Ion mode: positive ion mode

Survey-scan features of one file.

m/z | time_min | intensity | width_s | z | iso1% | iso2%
147.119 | 7.63 | 9.6e0 | 3 | - | - | -
117.966 | 7.63 | 9.1e0 | 4 | - | - | -
600.336 | 7.64 | 4.2e1 | 5 | - | - | -
133.106 | 7.64 | 4.1e1 | 4 | - | - | -
123.084 | 7.64 | 1.3e1 | 6 | - | - | -
467.271 | 7.64 | 8.1e0 | 3 | - | - | -
111.087 | 7.64 | 7.1e0 | 8 | - | - | -
137.137 | 7.65 | 4.1e1 | 5 | - | - | -
310.104 | 7.65 | 3.0e1 | 4 | - | - | -
121.106 | 7.65 | 2.8e1 | 6 | - | - | -
749.306 | 7.65 | 2.6e1 | 4 | - | - | -
105.072 | 7.65 | 1.7e1 | 5 | - | - | -
107.081 | 7.65 | 1.1e1 | 5 | - | - | -
119.090 | 7.66 | 3.5e1 | 5 | - | - | -
237.154 | 7.66 | 2.2e1 | 6 | - | - | -
139.994 | 7.66 | 1.3e1 | 5 | - | - | -
223.999 | 7.67 | 7.2e0 | 3 | - | - | -
239.074 | 7.68 | 1.8e1 | 5 | - | - | -
270.090 | 7.69 | 2.7e1 | 6 | - | - | -
149.958 | 7.70 | 7.7e0 | 5 | - | - | -
110.523 | 7.70 | 6.1e0 | 6 | - | - | -
369.020 | 7.71 | 1.2e1 | 6 | - | - | -
119.092 | 7.72 | 2.0e1 | 3 | - | - | -
172.004 | 7.72 | 1.0e1 | 4 | - | - | -
100.015 | 7.73 | 6.1e0 | 6 | - | - | -
201.012 | 7.75 | 3.6e1 | 6 | - | - | -
115.968 | 7.75 | 1.8e1 | 3 | - | - | -
310.099 | 7.75 | 1.7e1 | 5 | - | - | -
159.971 | 7.75 | 1.1e1 | 4 | - | - | -
155.005 | 7.76 | 4.3e1 | 12 | - | - | -
107.090 | 7.76 | 8.1e0 | 4 | - | - | -
153.990 | 7.77 | 7.4e0 | 3 | - | - | -
277.086 | 7.77 | 6.1e0 | 5 | - | - | -
128.952 | 7.78 | 4.0e1 | 6 | - | - | -
171.997 | 7.78 | 1.0e1 | 5 | - | - | -
111.524 | 7.79 | 1.4e1 | 18 | - | - | -
155.000 | 7.80 | 3.7e1 | 3 | - | - | -
110.521 | 7.80 | 8.1e0 | 3 | - | - | -
182.992 | 7.81 | 2.9e1 | 3 | - | - | -
102.095 | 7.81 | 2.8e1 | 21 | - | - | -
185.991 | 7.82 | 2.1e1 | 7 | - | - | -
159.968 | 7.82 | 1.6e1 | 6 | - | - | -
169.978 | 7.82 | 1.6e1 | 8 | - | - | -
255.233 | 7.82 | 8.1e0 | 5 | - | - | -
100.510 | 7.85 | 1.8e1 | 23 | - | - | -
165.988 | 7.86 | 8.1e0 | 3 | - | - | -
182.986 | 7.86 | 4.4e1 | 4 | - | - | -
201.016 | 7.86 | 3.6e1 | 11 | - | - | -
602.361 | 7.87 | 2.0e1 | 5 | - | - | -
257.230 | 7.88 | 2.2e1 | 4 | - | - | -
112.965 | 7.88 | 1.4e1 | 3 | - | - | -
682.282 | 7.88 | 1.2e1 | 4 | - | - | -
532.320 | 7.89 | 1.3e1 | 4 | - | - | -
258.888 | 7.89 | 1.1e1 | 5 | - | - | -
186.966 | 7.90 | 4.3e1 | 4 | - | - | -
531.310 | 7.90 | 2.6e1 | 4 | - | - | -
568.335 | 7.90 | 2.6e1 | 4 | - | - | -
155.976 | 7.90 | 6.6e0 | 3 | - | - | -
301.259 | 7.91 | 4.2e1 | 4 | - | - | -
607.314 | 7.92 | 1.7e1 | 3 | - | - | -
158.000 | 7.92 | 9.1e0 | 5 | - | - | -
145.932 | 7.92 | 7.5e0 | 7 | - | - | -
513.288 | 7.92 | 1.1e1 | 4 | - | - | -
201.012 | 7.93 | 4.4e1 | 7 | - | - | -
111.987 | 7.93 | 2.6e1 | 8 | - | - | -
568.322 | 7.93 | 2.3e1 | 6 | - | - | -
299.247 | 7.93 | 1.4e1 | 7 | - | - | -
637.231 | 7.93 | 9.3e0 | 4 | - | - | -
156.012 | 7.93 | 7.1e0 | 4 | - | - | -
155.002 | 7.96 | 4.3e1 | 29 | - | - | -
182.993 | 7.98 | 3.3e1 | 4 | - | - | -
303.890 | 7.98 | 1.2e1 | 6 | - | - | -
114.965 | 7.98 | 1.0e1 | 5 | - | - | -
112.962 | 7.98 | 1.0e1 | 12 | - | - | -
257.233 | 7.99 | 1.7e1 | 4 | - | - | -
680.264 | 7.99 | 9.1e0 | 4 | 1 | 56 | -
184.985 | 8.00 | 1.4e1 | 3 | - | - | -
159.976 | 8.00 | 1.0e1 | 5 | - | - | -
201.010 | 8.02 | 4.2e1 | 6 | - | - | -
638.239 | 8.02 | 2.6e1 | 5 | - | - | -
100.018 | 8.02 | 9.1e0 | 5 | - | - | -
185.994 | 8.02 | 2.2e1 | 7 | - | - | -
607.302 | 8.02 | 1.0e1 | 4 | - | - | -
112.520 | 8.03 | 8.1e0 | 5 | - | - | -
102.097 | 8.04 | 2.6e1 | 12 | - | - | -
182.191 | 8.05 | 7.1e0 | 3 | - | - | -
182.990 | 8.07 | 4.0e1 | 16 | - | - | -
568.309 | 8.07 | 1.0e1 | 3 | - | - | -
636.246 | 8.07 | 8.1e0 | 5 | - | - | -
186.965 | 8.08 | 3.9e1 | 12 | - | - | -
102.093 | 8.08 | 2.6e1 | 5 | - | - | -
115.970 | 8.08 | 2.2e1 | 9 | - | - | -
142.965 | 8.08 | 1.2e1 | 3 | - | - | -
149.956 | 8.08 | 1.1e1 | 4 | - | - | -
137.991 | 8.08 | 7.1e0 | 6 | - | - | -
149.030 | 8.11 | 1.4e1 | 5 | - | - | -
112.019 | 8.12 | 4.7e1 | 25 | - | - | -
182.986 | 8.12 | 3.6e1 | 9 | - | - | -
111.989 | 8.13 | 1.8e1 | 7 | - | - | -
112.516 | 8.13 | 9.0e0 | 3 | - | - | -
